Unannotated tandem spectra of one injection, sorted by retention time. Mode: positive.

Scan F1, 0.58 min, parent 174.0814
mz,intensity
84.0435,9
84.9595,5
87.0432,8
100.9852,6
122.0175,7
143.0817,11
150.0122,10
158.0239,8
174.0812,100

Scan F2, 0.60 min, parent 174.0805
mz,intensity
104.0706,41
114.0536,80
118.0846,59
121.0625,46
131.9305,50
132.0058,35
150.0153,100
150.0357,74
154.9816,65

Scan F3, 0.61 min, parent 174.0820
mz,intensity
115.0738,12
128.0704,17
130.0679,10
144.0604,16
145.0650,19
146.0454,11
156.1039,15
157.0979,12
172.0466,23
174.0804,100

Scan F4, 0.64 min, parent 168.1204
mz,intensity
84.9593,60
89.0478,17
102.9765,12
126.0562,10
133.0878,7
143.9973,9
149.9696,8
151.0975,100
152.0986,12
155.9720,6
162.0079,6

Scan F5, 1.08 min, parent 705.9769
mz,intensity
167.9858,7
175.0100,8
205.0454,8
401.9288,5
417.9213,11
421.3634,12
454.9734,6
518.0057,5
555.8245,5
562.8514,7
622.0425,5
633.7939,5
644.0106,100
645.0165,16
680.0150,7
705.9829,39

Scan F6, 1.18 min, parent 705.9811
mz,intensity
84.9593,7
171.9578,5
232.8915,6
290.0228,8
331.9519,6
342.9610,5
405.1891,6
416.2534,6
440.9668,7
579.6084,6
594.8350,5
602.0377,8
644.0110,100
645.0096,16
646.0140,8
678.9405,6
685.9710,7

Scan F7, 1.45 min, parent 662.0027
mz,intensity
140.9780,11
170.0766,7
174.9750,8
175.0351,8
232.2062,7
246.9188,7
247.1291,5
301.1700,5
330.8173,6
403.0720,6
454.9215,8
455.9946,7
495.2412,6
506.9420,8
550.9985,5
559.0899,8
576.0695,6
590.9197,7
599.0471,5
622.0381,21
622.8583,8
626.1387,8
641.0001,9
659.9227,17
659.9866,100
661.9962,11

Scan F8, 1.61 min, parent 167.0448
mz,intensity
84.9598,40
95.0285,5
102.9705,5
122.0252,19
125.9868,9
126.9473,6
131.0692,8
139.9805,4
140.0320,13
141.0388,7
151.1010,5
162.0145,5
167.0464,100

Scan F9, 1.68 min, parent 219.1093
mz,intensity
125.9844,48
131.0009,58
136.9346,44
147.9523,46
159.0088,100
168.9393,34
194.9480,36

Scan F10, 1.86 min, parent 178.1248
mz,intensity
95.0822,7
119.0472,19
121.0620,6
131.0039,5
135.9488,6
148.9825,6
149.0110,7
158.9627,12
166.9787,6
178.1240,100

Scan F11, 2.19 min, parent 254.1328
mz,intensity
87.0442,2
89.0591,38
103.0373,9
104.0395,3
121.0838,3
131.0701,6
133.0856,33
151.0983,8
177.1112,15
195.1268,2
207.1218,15
208.1299,3
239.1079,3
239.1490,100

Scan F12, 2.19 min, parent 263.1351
mz,intensity
86.0971,3
175.0543,2
193.0716,4
219.1182,3
241.0522,3
242.1100,3
246.0765,2
261.1305,100
263.1356,31

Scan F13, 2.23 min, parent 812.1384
mz,intensity
130.0665,32
131.0702,3
131.9529,2
132.0766,4
133.0827,5
144.0760,4
170.0226,3
174.0901,29
174.1912,2
175.0919,6
191.0804,4
191.1177,100
192.1195,5
193.0609,3
229.1517,2
309.1552,3
341.1097,5
416.1906,5
423.1906,3
458.0073,3
469.0074,2
473.9106,5
515.0895,4
558.1646,3
592.9806,3
597.8224,2
616.0686,3
622.0311,3
623.1429,3
656.1318,3
670.0499,3
716.7498,2
722.1103,2
741.1959,3
760.1839,3
779.1880,4

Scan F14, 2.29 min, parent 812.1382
mz,intensity
83.0195,3
128.0524,5
130.0658,45
131.0674,10
136.0381,6
143.0719,4
146.0586,4
161.0212,4
174.0920,47
191.1173,100
192.1199,10
206.0223,3
221.0757,6
225.0904,4
273.1169,3
292.0628,5
329.1443,4
340.1306,4
391.1809,4
399.0857,6
402.0317,3
423.2172,4
432.1767,4
436.9964,4
451.0742,3
455.9239,7
475.9952,5
507.2791,4
625.8577,4
636.1368,4
668.0154,4
723.0947,4
739.1361,3
751.1143,4
784.0805,8
810.1750,4

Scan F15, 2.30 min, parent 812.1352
mz,intensity
130.0635,19
132.0791,4
174.0912,40
175.0924,4
175.1765,3
176.0948,5
191.1177,100
192.1199,17
199.1200,4
237.0541,3
300.0994,4
304.1255,3
338.9761,3
384.0247,3
402.0816,4
404.3327,2
419.0587,2
444.1710,3
449.7970,3
454.1424,3
454.1965,4
491.9730,4
518.1174,3
538.1243,3
540.0230,3
551.9139,2
578.3981,3
604.0253,4
605.8439,3
622.0189,3
623.0558,3
651.1792,5
718.5812,3
729.7234,4
748.9502,3
809.5092,5

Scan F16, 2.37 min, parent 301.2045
mz,intensity
89.0599,22
133.0856,23
177.1122,15
195.1214,3
221.1371,2
239.1477,3
283.1748,100
284.1788,15
285.1821,2

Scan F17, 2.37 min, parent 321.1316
mz,intensity
83.0517,5
111.9834,8
134.0600,3
138.1101,3
151.1237,4
157.0175,3
172.1407,3
173.0946,2
178.0517,4
182.0977,3
187.9211,3
207.0848,3
223.1340,3
225.0116,3
227.0985,4
230.0459,4
259.1462,4
260.0703,3
261.1317,16
262.1331,3
274.1794,3
275.0423,3
277.0986,3
280.8063,3
281.1363,4
282.0226,3
282.9863,3
296.8669,3
302.1190,2
305.1862,3
319.0707,2
319.1354,100
321.1329,56

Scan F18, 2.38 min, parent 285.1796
mz,intensity
83.0808,2
89.0595,100
90.0619,10
91.0623,3
107.0714,3
120.0791,3
131.0026,3
133.0609,2
133.0885,31
134.0878,24
135.0912,3
146.0867,4
152.0868,3
157.0731,3
165.0768,3
168.1248,4
177.1112,12
178.1167,14
179.1208,11
182.0779,3
184.0763,4
193.1202,3
197.1257,3
206.9946,3
232.9398,3
239.1441,11
240.1467,3
263.8421,3
269.0845,3
283.1744,39
285.1828,6

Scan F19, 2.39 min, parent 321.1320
mz,intensity
261.1317,8
319.1374,100
321.1350,17

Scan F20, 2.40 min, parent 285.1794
mz,intensity
81.0679,4
89.0589,100
90.0653,9
101.0601,4
115.0062,5
133.0847,59
134.0903,23
137.0732,3
147.0834,3
177.1113,25
178.1179,5
179.1127,5
184.0401,4
195.1200,20
197.0500,3
198.0517,6
221.1273,4
237.9901,4
239.1530,3
240.0992,6
240.1623,4
242.9390,3
248.0629,5
251.0708,5
252.0702,3
253.0941,4
269.0686,4
273.9641,7
283.0816,4
283.1740,44
283.2574,4

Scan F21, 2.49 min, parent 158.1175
mz,intensity
84.9619,7
95.0187,7
97.0675,13
98.1059,5
106.9906,7
125.0025,11
128.9462,6
134.9947,9
146.9653,6
156.0760,5
158.1191,100

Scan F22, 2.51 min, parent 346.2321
mz,intensity
89.0601,35
90.0641,2
133.0859,45
134.0892,4
177.1128,15
178.1134,3
221.1373,5
239.1475,3
283.1752,3
327.2007,100
328.2038,30
329.2087,5
344.2265,6

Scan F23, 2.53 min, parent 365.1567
mz,intensity
140.0428,2
191.0919,3
202.1075,2
208.9946,2
239.0676,3
251.0846,2
305.1577,12
306.1747,3
363.1634,100
365.1570,61

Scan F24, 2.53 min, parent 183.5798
mz,intensity
97.9672,30
99.0532,9
100.9947,13
113.9642,12
119.0539,12
126.0447,18
141.9597,9
149.0572,12
159.9686,28
161.0632,100
163.0261,37
165.1290,13
167.1031,11
175.0231,8
181.0312,8

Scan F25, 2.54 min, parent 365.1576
mz,intensity
305.1555,10
363.1617,100
365.1583,21

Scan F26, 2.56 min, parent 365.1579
mz,intensity
305.1563,16
306.1590,5
363.1020,3
363.1622,100

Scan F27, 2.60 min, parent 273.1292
mz,intensity
177.0879,7
184.0766,8
195.0706,7
245.0733,5
255.1405,10
273.1328,100

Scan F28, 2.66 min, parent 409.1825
mz,intensity
114.0589,2
121.0996,2
126.0940,2
128.0390,2
129.0537,4
133.0889,2
140.0701,3
165.0566,2
233.0717,4
241.0687,2
243.0904,2
246.1167,2
255.0003,2
260.1027,2
277.1147,2
279.0750,2
284.0359,2
284.0880,2
286.0068,2
301.1490,3
317.0710,4
321.0363,2
341.2434,4
343.1418,2
349.1856,11
350.1933,10
365.1573,2
389.2410,3
398.0240,3
407.1872,59
409.1830,100

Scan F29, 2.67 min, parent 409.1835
mz,intensity
349.1817,10
350.1848,2
407.1886,100
409.1864,21

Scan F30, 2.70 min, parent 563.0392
mz,intensity
187.1109,3
187.1480,2
276.8533,3
279.1301,2
293.0138,100
293.1028,12
294.0143,9
295.0107,13
295.1522,5
311.0278,6
481.2644,4

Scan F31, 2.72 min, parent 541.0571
mz,intensity
156.0113,39
157.0208,3
269.1349,3
271.0311,100
272.0331,14
273.0285,7

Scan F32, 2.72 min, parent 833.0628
mz,intensity
293.0128,100
294.0167,15
295.0107,8
311.0223,3
563.0402,10
564.0410,7
565.0328,4

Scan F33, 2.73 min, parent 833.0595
mz,intensity
271.0291,3
293.0131,100
294.0171,16
295.0115,11
296.0112,3
311.0208,7
335.0377,2
562.9761,2
563.0365,18
564.0396,4
565.0413,4

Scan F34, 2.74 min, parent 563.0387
mz,intensity
86.0947,4
89.0611,5
170.1351,5
180.1044,4
201.1310,4
234.9287,4
261.1385,5
262.1557,5
265.0937,4
271.0383,13
283.0246,3
291.8152,5
292.3018,3
292.9533,4
293.0142,100
293.9786,3
294.0128,14
295.0070,6
295.1487,4
308.1921,5
328.0508,6
329.1799,3
346.0708,4
355.0416,4
395.3041,4
415.2542,4
433.1443,4
434.1096,6
443.2045,5
451.8277,4
463.2179,4
472.0898,4
474.1672,5
483.2794,5
525.0717,4
535.2331,4

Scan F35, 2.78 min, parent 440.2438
mz,intensity
437.2352,69
438.2384,100
440.2459,3

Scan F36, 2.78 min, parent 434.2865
mz,intensity
89.0599,33
133.0858,35
134.0895,2
177.1121,20
221.1385,7
265.1656,3
327.2021,3
371.2272,3
415.2540,100
416.2569,24
417.2579,6
432.2809,32

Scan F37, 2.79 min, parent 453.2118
mz,intensity
393.2084,8
394.2150,3
451.2154,100
453.2117,25

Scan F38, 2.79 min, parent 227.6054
mz,intensity
85.0639,16
100.0260,14
101.0579,15
121.1154,27
122.0976,22
126.0436,29
137.1005,30
138.0473,32
139.0523,57
145.0112,19
145.9286,20
161.0642,30
163.0275,13
180.0458,14
180.1030,36
181.1081,12
183.0781,43
186.9508,15
189.0420,14
190.0533,15
194.1011,11
204.1196,19
205.0927,100
208.1001,30
209.1400,17

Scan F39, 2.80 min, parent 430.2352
mz,intensity
87.0435,3
89.0597,37
103.0401,4
133.0858,42
177.1125,16
221.1373,7
265.1666,2
309.1910,3
327.1990,2
371.2292,3
415.2536,100
416.2569,10

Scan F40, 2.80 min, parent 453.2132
mz,intensity
393.2081,16
394.2104,3
451.1415,2
451.2141,100
453.2153,10

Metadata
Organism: Homo sapiens
MS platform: maXis
Study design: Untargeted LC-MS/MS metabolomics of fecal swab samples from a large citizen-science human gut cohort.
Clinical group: unhealthy (not otherwise specified)
Extract: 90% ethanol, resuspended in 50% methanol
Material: feces
Project: AmericanGut3K dataset
